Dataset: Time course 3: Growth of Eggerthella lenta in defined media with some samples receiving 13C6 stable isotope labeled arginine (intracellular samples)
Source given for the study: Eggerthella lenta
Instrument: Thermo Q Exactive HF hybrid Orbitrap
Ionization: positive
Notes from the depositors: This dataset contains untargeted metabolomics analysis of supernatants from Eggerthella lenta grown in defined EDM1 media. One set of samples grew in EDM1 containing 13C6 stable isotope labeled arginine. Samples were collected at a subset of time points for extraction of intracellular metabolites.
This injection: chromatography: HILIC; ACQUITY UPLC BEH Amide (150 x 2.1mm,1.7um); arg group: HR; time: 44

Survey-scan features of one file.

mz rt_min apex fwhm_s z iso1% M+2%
412.102 8.20 2.8e5 4 - - -
434.084 8.20 2.4e5 4 1 12 45
293.044 8.20 2.2e5 5 - - -
112.087 8.20 2.1e5 5 - - -
411.094 8.20 2.1e5 4 - - -
175.108 8.20 1.5e5 4 - - -
315.025 8.20 1.4e5 6 - - -
204.991 8.20 1.1e5 5 - - -
414.102 8.20 1.0e5 4 - - -
202.106 8.20 7.7e4 4 - - -
456.066 8.20 7.7e4 5 - - -
391.020 8.20 4.7e4 4 - - -
121.064 8.21 2.6e5 3 - - -
333.149 8.21 1.2e5 4 - - -
433.075 8.21 9.0e4 4 - - -
196.152 8.21 4.9e4 7 - - -
585.079 8.21 4.8e4 4 - - -
228.232 8.21 4.5e4 12 - - -
70.065 8.22 3.5e5 4 - - -
60.045 8.22 2.5e5 4 - - -
209.134 8.23 4.2e5 4 1 22 -
203.114 8.23 1.7e5 4 - - -
173.092 8.23 7.0e4 3 - - -
122.081 8.24 2.8e5 12 - - -
214.036 8.24 1.4e5 6 - - -
125.071 8.24 1.1e5 61 - - -
182.082 8.24 8.7e4 6 - - -
184.072 8.24 8.0e4 3 - - -
172.153 8.24 7.0e4 58 - - -
181.139 8.24 6.7e4 4 - - -
305.070 8.24 4.9e4 7 - - -
371.316 8.24 4.8e4 24 - - -
118.088 8.24 4.7e4 8 - - -
121.088 8.24 4.6e4 5 - - -
106.050 8.24 4.4e4 15 - - -
238.124 8.25 5.0e5 8 - - -
196.180 8.25 1.9e5 40 - - -
214.972 8.25 1.5e5 21 - - -
213.213 8.25 1.3e5 9 - - -
106.086 8.25 1.1e5 51 - - -
231.130 8.25 6.4e4 6 - - -
77.039 8.26 6.8e5 5 1 7 -
87.092 8.26 4.7e5 7 - - -
233.107 8.26 1.9e5 8 - - -
214.064 8.26 1.3e5 19 - - -
101.079 8.26 1.2e5 38 - - -
219.991 8.26 1.0e5 10 - - -
241.972 8.27 8.6e4 6 - - -
214.051 8.27 5.7e4 12 - - -
195.124 8.27 4.6e4 6 - - -
148.043 8.27 4.5e4 4 - - -
161.092 8.28 1.2e5 3 - - -
162.096 8.28 4.9e4 2 - - -
139.050 8.28 4.8e4 12 - - -
115.087 8.29 5.6e5 2 - - -
142.948 8.29 8.1e4 20 - - -
140.143 8.29 6.6e4 4 - - -
233.122 8.29 6.5e4 24 - - -
90.055 8.30 4.0e5 3 - - -
95.049 8.30 2.4e5 2 - - -
161.129 8.30 1.0e5 4 - - -
196.184 8.30 8.5e4 14 - - -
91.054 8.30 5.7e4 34 - - -
214.145 8.31 2.7e5 3 - - -
119.086 8.31 5.6e4 6 - - -
78.042 8.31 4.7e4 3 - - -
222.146 8.32 1.3e5 3 - - -
197.168 8.32 9.3e4 14 - - -
120.003 8.32 8.3e4 4 - - -
214.211 8.32 4.2e4 3 - - -
223.150 8.33 6.5e5 3 - - -
76.039 8.33 3.9e5 3 - - -
175.108 8.33 3.5e5 3 1 18 -
214.112 8.33 2.4e5 10 - - -
162.114 8.33 2.1e5 3 - - -
214.060 8.33 1.6e5 8 - - -
251.181 8.33 1.2e5 4 - - -
215.105 8.33 1.1e5 16 - - -
197.947 8.33 9.4e4 4 - - -
163.098 8.33 9.3e4 3 - - -
110.060 8.33 4.5e4 22 - - -
218.153 8.33 4.4e4 30 - - -
165.064 8.33 4.3e4 4 - - -
70.065 8.34 2.9e5 4 - - -
179.121 8.34 1.8e5 3 - - -
100.112 8.34 1.4e5 7 - - -
142.098 8.34 6.9e4 6 - - -
214.136 8.34 5.4e4 9 - - -
202.106 8.34 5.4e4 3 - - -
250.178 8.34 5.2e4 13 - - -
158.036 8.34 4.8e4 4 - - -
115.087 8.35 5.6e5 6 - - -
198.177 8.35 2.6e5 13 - - -
88.076 8.35 2.0e5 27 - - -
247.129 8.35 1.5e5 2 - - -
231.111 8.35 1.5e5 4 - - -
213.208 8.35 1.2e5 4 - - -
214.977 8.35 1.1e5 4 - - -
196.156 8.35 7.5e4 7 - - -
196.120 8.35 6.1e4 26 - - -
274.274 8.35 4.1e4 22 - - -
61.040 8.36 1.4e5 29 - - -
196.187 8.36 4.9e4 12 - - -
190.123 8.36 4.8e4 59 - - -
180.990 8.36 4.3e4 17 - - -
219.991 8.36 4.1e4 4 - - -
106.050 8.37 4.3e4 8 - - -
214.032 8.38 3.4e5 27 - - -
214.067 8.38 2.8e5 8 - - -
196.162 8.38 2.6e5 42 - - -
214.116 8.38 1.6e5 5 - - -
159.969 8.38 1.2e5 21 - - -
119.086 8.38 6.4e4 6 - - -
196.149 8.38 5.7e4 8 - - -
214.139 8.38 4.6e4 6 - - -
139.963 8.39 4.4e4 40 - - -
319.114 8.42 7.3e5 3 - - -
320.117 8.42 4.3e5 3 1 28 -
87.092 8.42 4.3e5 19 - - -
70.065 8.42 3.1e5 18 - - -
341.096 8.42 2.9e5 3 - - -
342.099 8.42 2.3e5 3 - - -
198.181 8.42 1.8e5 11 - - -
216.081 8.42 1.3e5 14 - - -
327.032 8.42 8.6e4 3 - - -
223.988 8.42 8.0e4 41 - - -
130.159 8.42 6.7e4 28 - - -
143.959 8.42 6.6e4 36 - - -
89.060 8.42 6.5e4 33 - - -
90.977 8.42 5.8e4 14 - - -
139.988 8.42 5.7e4 17 - - -
78.042 8.42 5.7e4 3 - - -
231.130 8.42 5.5e4 7 - - -
200.074 8.42 5.0e4 30 - - -
132.108 8.42 4.3e4 6 - - -
206.067 8.42 4.2e4 38 - - -
214.972 8.43 1.6e5 18 - - -
213.213 8.43 1.4e5 18 - - -
196.153 8.43 6.3e4 25 - - -
343.212 8.43 4.7e4 29 - - -
209.092 8.43 4.2e4 9 - - -
373.034 8.43 4.1e4 3 - - -
106.050 8.44 4.1e4 6 - - -
107.967 8.45 4.7e4 11 - - -
90.055 8.46 4.5e5 17 - - -
60.045 8.46 3.2e5 10 - - -
196.166 8.46 3.2e5 3 - - -
231.111 8.46 1.3e5 3 - - -
113.964 8.46 8.8e4 32 - - -
234.115 8.46 7.4e4 62 - - -
231.103 8.46 7.4e4 19 - - -
158.019 8.46 6.1e4 18 - - -
157.084 8.46 5.8e4 18 - - -
494.813 8.46 5.1e4 15 - - -
158.021 8.46 4.3e4 7 - - -
215.081 8.47 9.5e4 9 - - -
214.145 8.48 3.1e5 9 - - -
197.168 8.49 7.5e4 7 - - -
166.053 8.50 3.8e5 4 - - -
158.035 8.50 4.8e4 6 - - -
195.123 8.50 4.3e4 8 - - -
198.196 8.51 5.6e4 9 - - -
252.198 8.52 1.1e5 4 - - -
119.086 8.52 6.5e4 12 - - -
188.035 8.52 4.8e4 4 - - -
214.132 8.52 4.3e4 5 - - -
219.128 8.53 7.0e5 3 1 8 -
101.071 8.53 3.3e5 5 - - -
226.145 8.53 2.2e5 3 - - -
191.041 8.53 2.0e5 4 - - -
242.023 8.53 1.3e5 4 - - -
192.044 8.53 1.2e5 4 - - -
152.093 8.53 1.0e5 5 - - -
181.139 8.53 8.8e4 3 - - -
223.141 8.53 8.2e4 2 - - -
347.065 8.53 8.2e4 3 - - -
152.032 8.53 7.5e4 6 - - -
348.069 8.53 7.4e4 2 - - -
149.077 8.53 6.6e4 6 - - -
268.983 8.53 6.5e4 4 - - -
132.054 8.53 5.0e4 6 - - -
132.108 8.53 4.5e4 4 - - -
196.223 8.53 4.1e4 7 - - -
170.062 8.54 5.1e5 7 - - -
135.067 8.54 4.6e4 4 - - -
562.344 8.55 6.3e4 17 - - -
60.056 8.56 7.3e4 52 - - -
196.178 8.57 2.2e5 9 - - -
214.116 8.57 1.8e5 17 - - -
251.175 8.57 1.4e5 4 - - -
185.033 8.57 1.2e5 7 - - -
208.157 8.57 9.8e4 3 - - -
151.048 8.57 9.2e4 7 - - -
197.169 8.57 8.3e4 12 - - -
182.191 8.57 4.5e4 61 - - -
153.035 8.57 4.5e4 6 - - -
152.051 8.57 4.4e4 7 - - -
186.035 8.57 4.2e4 6 - - -
268.141 8.58 1.7e5 4 - - -
148.074 8.58 1.0e5 9 - - -
265.012 8.59 3.5e5 5 - - -
286.994 8.59 1.8e5 6 - - -
83.060 8.59 1.2e5 10 - - -
215.105 8.59 8.9e4 3 - - -
176.122 8.59 7.9e4 6 - - -
372.055 8.59 7.7e4 4 - - -
209.134 8.59 7.3e4 2 - - -
276.005 8.60 1.6e5 2 - - -
369.047 8.60 1.1e5 4 - - -
370.054 8.60 1.1e5 4 - - -
392.037 8.60 9.0e4 4 - - -
319.132 8.60 7.8e4 2 - - -
264.005 8.60 7.7e4 5 - - -
223.076 8.60 7.3e4 3 - - -
451.053 8.60 5.9e4 4 - - -
70.029 8.60 4.4e4 3 - - -
128.032 8.61 6.2e5 3 - - -
346.010 8.61 1.9e5 5 - - -
190.119 8.61 1.5e5 4 - - -
156.077 8.61 1.3e5 4 - - -
214.050 8.61 7.7e4 18 - - -
391.029 8.61 7.4e4 3 - - -
384.036 8.61 6.2e4 4 - - -
78.042 8.61 5.1e4 4 - - -
394.037 8.61 4.5e4 4 - - -
235.002 8.61 4.4e4 2 - - -
122.081 8.62 2.1e5 10 - - -
239.180 8.62 1.9e5 3 - - -
305.229 8.62 1.9e5 3 - - -
205.975 8.62 1.6e5 7 - - -
251.182 8.62 1.3e5 2 - - -
77.037 8.62 8.9e4 3 - - -
240.183 8.62 8.2e4 5 - - -
257.947 8.62 7.0e4 6 - - -
121.065 8.62 6.9e4 16 - - -
267.012 8.62 5.7e4 4 - - -
200.075 8.62 5.5e4 14 - - -
158.019 8.62 5.4e4 5 - - -
414.019 8.62 5.4e4 4 - - -
250.178 8.62 4.7e4 9 - - -
191.122 8.63 1.3e5 3 - - -
279.928 8.63 4.9e4 5 - - -
150.014 8.64 2.6e5 8 - - -
267.202 8.64 8.5e4 4 - - -
119.086 8.64 6.6e4 3 - - -
200.086 8.65 1.3e5 4 - - -
227.957 8.65 9.2e4 5 - - -
200.996 8.65 7.2e4 7 - - -
142.948 8.65 6.2e4 9 - - -
196.120 8.67 6.4e4 17 - - -
196.153 8.67 5.3e4 5 - - -
162.907 8.67 4.9e4 5 - - -
214.123 8.68 8.8e4 29 - - -
174.128 8.68 7.6e4 32 - - -
95.049 8.69 3.4e5 38 - - -
186.981 8.69 6.8e4 33 - - -
214.155 8.69 4.2e4 5 - - -
60.045 8.69 3.9e5 12 - - -
240.176 8.69 3.2e5 5 - - -
198.177 8.69 2.5e5 16 - - -
260.187 8.69 1.1e5 4 - - -
167.154 8.69 8.5e4 15 - - -
218.091 8.69 5.0e4 60 - - -
237.165 8.69 4.8e4 4 - - -
218.153 8.69 4.4e4 10 - - -
150.068 8.70 4.9e5 3 - - -
87.092 8.70 3.9e5 7 - - -
196.162 8.70 2.6e5 12 - - -
214.029 8.70 2.2e5 11 - - -
196.181 8.70 1.7e5 17 - - -
192.024 8.70 1.7e5 3 - - -
350.037 8.70 1.3e5 2 - - -
197.168 8.70 9.8e4 14 - - -
196.156 8.70 9.7e4 7 - - -
243.006 8.70 9.4e4 2 - - -
214.977 8.70 8.9e4 17 - - -
213.208 8.70 8.3e4 9 - - -
371.015 8.70 8.0e4 2 - - -
140.996 8.70 7.4e4 40 - - -
193.028 8.70 7.2e4 3 - - -
88.112 8.70 7.0e4 6 - - -
219.048 8.70 6.0e4 60 - - -
148.112 8.70 5.0e4 4 - - -
214.131 8.70 4.8e4 2 - - -
159.027 8.70 4.7e4 4 - - -
215.078 8.70 4.5e4 3 - - -
214.147 8.72 3.6e5 22 - - -
170.043 8.72 2.6e5 2 - - -
100.112 8.72 1.7e5 59 - - -
196.219 8.72 6.9e4 34 - - -
98.071 8.72 6.8e4 12 - - -
153.077 8.72 6.3e4 2 - - -
195.123 8.72 5.2e4 8 - - -
158.035 8.72 4.4e4 7 - - -
305.229 8.73 4.0e5 4 - - -
119.069 8.73 3.5e5 154 - - -
214.035 8.73 2.2e5 7 - - -
258.171 8.73 1.4e5 6 - - -
214.119 8.73 1.2e5 4 - - -
241.173 8.73 9.4e4 4 - - -
198.196 8.73 7.4e4 5 - - -
209.092 8.73 6.3e4 7 - - -
220.170 8.73 4.2e4 55 - - -
237.160 8.73 1.3e5 3 - - -
196.184 8.73 9.1e4 11 - - -
106.050 8.74 2.5e5 9 - - -
181.435 8.75 3.6e5 4 - - -
158.097 8.75 9.1e4 2 - - -
90.558 8.75 7.6e4 5 - - -
182.815 8.76 3.8e5 4 - - -
130.098 8.76 4.9e4 6 - - -
113.071 8.77 6.6e5 3 - - -
147.086 8.77 6.5e5 3 - - -
70.065 8.77 4.3e5 12 - - -
90.074 8.77 3.9e5 3 - - -
214.031 8.77 3.6e5 4 - - -
114.074 8.77 3.4e5 3 - - -
356.216 8.77 3.4e5 5 - - -
214.145 8.77 2.9e5 6 - - -
163.110 8.77 2.9e5 3 - - -
134.111 8.77 2.6e5 3 - - -
102.093 8.77 2.4e5 3 - - -
166.097 8.77 2.2e5 3 - - -
365.244 8.77 2.0e5 4 - - -
86.060 8.77 1.8e5 46 - - -
148.070 8.77 1.7e5 4 - - -
90.808 8.77 1.7e5 5 - - -
214.067 8.77 1.7e5 3 - - -
136.098 8.77 1.6e5 4 - - -
116.081 8.77 1.5e5 4 - - -
167.090 8.77 1.4e5 27 - - -
90.810 8.77 1.4e5 4 - - -
136.122 8.77 1.4e5 3 - - -
133.097 8.77 1.3e5 3 - - -
146.081 8.77 1.2e5 69 - - -
76.095 8.77 1.1e5 3 - - -
195.123 8.77 1.0e5 5 - - -
360.229 8.77 9.1e4 3 - - -
78.042 8.77 9.0e4 7 - - -
73.075 8.77 8.9e4 4 - - -
116.107 8.77 8.8e4 5 - - -
90.559 8.77 8.6e4 4 - - -
281.041 8.77 8.2e4 7 - - -
114.128 8.77 7.5e4 7 - - -
364.235 8.78 2.9e5 4 - - -
181.431 8.78 2.4e5 3 - - -
182.819 8.78 2.3e5 3 - - -
114.055 8.78 2.1e5 18 - - -
185.114 8.78 1.8e5 4 - - -
277.069 8.78 1.7e5 3 - - -
103.077 8.78 1.6e5 4 - - -
178.104 8.78 1.4e5 3 - - -
76.031 8.78 1.3e5 4 - - -
137.111 8.78 1.2e5 3 - - -
228.105 8.78 9.7e4 7 - - -
313.144 8.78 9.3e4 9 - - -
101.061 8.78 9.3e4 4 - - -
598.274 8.78 9.3e4 7 - - -
232.113 8.78 7.6e4 3 - - -
89.070 8.78 6.7e4 5 - - -
192.102 8.80 7.2e4 4 - - -
102.093 8.81 1.2e5 3 - - -
89.090 8.81 1.1e5 5 - - -
135.102 8.81 4.1e4 11 - - -
196.179 8.82 1.8e5 11 - - -
597.270 8.82 9.3e4 4 - - -
234.115 8.82 5.7e4 37 - - -
60.064 8.82 4.7e4 6 - - -
215.175 8.82 4.6e4 3 - - -
384.218 8.84 6.8e5 5 - - -
417.159 8.84 1.7e5 11 - - -
101.079 8.84 1.3e5 91 - - -
380.204 8.84 7.2e4 4 - - -
222.077 8.84 6.2e4 5 - - -
206.109 8.84 5.0e4 5 - - -
77.039 8.85 7.4e5 6 - - -
175.119 8.85 6.8e5 10 - - -
198.085 8.85 3.8e5 7 - - -
198.177 8.85 2.3e5 4 - - -
208.156 8.85 2.3e5 4 - - -
199.088 8.85 2.1e5 5 - - -
219.076 8.85 1.7e5 6 - - -
379.201 8.85 1.3e5 5 - - -
383.215 8.85 1.1e5 9 - - -
416.154 8.85 1.0e5 10 - - -
202.099 8.85 8.4e4 5 - - -
407.203 8.85 4.9e4 9 - - -
620.256 8.85 4.8e4 4 - - -
343.212 8.85 4.7e4 12 - - -
214.109 8.86 3.6e5 4 - - -
214.067 8.86 2.0e5 4 - - -
105.045 8.86 2.0e5 82 - - -
214.119 8.86 1.4e5 7 - - -
214.978 8.86 1.0e5 9 - - -
98.096 8.86 6.6e4 4 - - -
148.112 8.86 4.2e4 13 - - -
197.167 8.87 9.3e4 6 - - -
545.218 8.88 8.5e4 3 - - -
214.136 8.88 6.7e4 7 - - -
214.042 8.88 5.9e4 6 - - -
